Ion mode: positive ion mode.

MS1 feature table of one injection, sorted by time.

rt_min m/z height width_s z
15.71 136.019 1.1e1 6 -
15.71 716.525 8.1e0 9 -
15.73 482.400 2.8e1 10 -
15.73 392.277 1.3e1 9 -
15.75 571.449 1.7e1 4 -
15.75 538.163 1.3e1 14 -
15.76 171.145 2.0e1 12 -
15.76 703.532 9.1e0 9 -
15.78 449.353 6.1e0 12 -
15.80 391.280 3.1e1 41 -
15.80 537.160 1.6e1 7 -
15.80 102.126 1.6e1 10 -
15.80 410.345 1.3e1 19 -
15.81 133.972 2.1e1 9 -
15.81 100.956 2.1e1 16 -
15.81 286.898 1.1e1 4 -
15.81 443.338 1.0e1 7 -
15.81 119.960 8.1e0 18 -
15.81 135.970 7.1e0 11 -
15.81 160.951 6.1e0 7 -
15.83 427.382 2.3e1 20 -
15.83 658.512 2.3e1 20 -
15.83 439.378 1.3e1 4 -
15.83 659.503 1.2e1 9 -
15.83 496.403 9.1e0 9 -
15.83 146.983 9.0e0 9 -
15.85 526.422 3.1e1 22 -
15.85 397.205 2.6e1 7 -
15.85 406.321 1.4e1 11 -
15.85 352.314 1.3e1 5 -
15.85 174.982 9.1e0 13 -
15.85 156.992 7.1e0 12 -
15.87 172.986 1.5e1 4 -
15.87 282.218 1.1e1 8 -
15.87 100.076 9.1e0 11 -
15.87 128.035 5.1e0 12 -
15.87 445.109 5.1e0 11 -
15.88 482.399 2.6e1 14 -
15.88 454.373 1.3e1 8 -
15.90 245.877 3.3e1 8 -
15.90 614.482 2.6e1 10 -
15.90 611.178 1.3e1 8 -
15.90 759.218 7.1e0 12 -
15.90 158.152 3.0e0 9 -
15.92 440.360 2.4e1 11 -
15.92 527.430 1.3e1 13 -
15.92 678.241 7.1e0 9 -
15.92 117.066 4.1e0 7 -
15.93 205.087 6.1e0 6 -
15.93 505.297 3.0e0 9 -
15.95 282.272 3.2e1 20 -
15.95 223.986 1.4e1 9 -
15.95 172.983 1.3e1 7 -
15.95 100.961 9.8e0 4 -
15.95 487.356 5.1e0 13 -
15.95 686.577 3.5e0 9 -
15.97 149.020 1.9e1 63 -
15.97 286.900 8.4e0 7 -
15.98 184.984 3.1e1 20 -
15.98 108.906 2.5e1 22 -
15.98 614.471 2.2e1 14 -
15.98 236.167 1.6e1 10 -
15.98 453.782 1.3e1 8 -
15.98 195.123 1.0e1 8 -
15.98 151.095 6.4e0 10 -
15.98 281.243 5.1e0 5 -
16.00 106.906 1.9e1 23 -
16.00 113.103 5.5e0 12 -
16.02 715.186 2.2e1 14 -
16.02 352.305 1.6e1 7 -
16.02 102.125 1.3e1 9 -
16.02 377.317 1.1e1 10 -
16.02 353.296 6.1e0 8 -
16.02 297.235 6.1e0 6 -
16.02 143.099 4.1e0 10 -
16.04 141.963 1.7e1 16 -
16.04 537.147 1.4e1 6 -
16.04 133.974 1.2e1 6 -
16.04 610.173 1.1e1 19 -
16.04 336.306 1.0e1 10 -
16.05 182.963 2.0e1 13 -
16.05 103.955 1.6e1 38 -
16.05 485.375 7.1e0 6 -
16.05 246.872 7.1e0 6 -
16.07 427.374 1.6e1 7 -
16.07 466.417 4.1e0 10 -
16.09 171.147 2.6e1 40 -
16.09 228.192 1.7e1 10 -
16.09 595.140 5.1e0 9 -
16.10 139.988 1.3e1 18 -
16.10 172.991 9.1e0 7 -
16.10 194.116 4.1e0 15 -
16.10 100.409 3.0e0 8 -
16.12 283.270 1.4e1 12 -
16.14 199.177 6.6e0 10 -
16.15 282.280 1.9e1 10 -
16.15 105.958 8.1e0 7 -
16.15 328.277 7.1e0 8 -
16.15 214.177 3.0e0 8 -
16.17 145.954 2.2e1 29 -
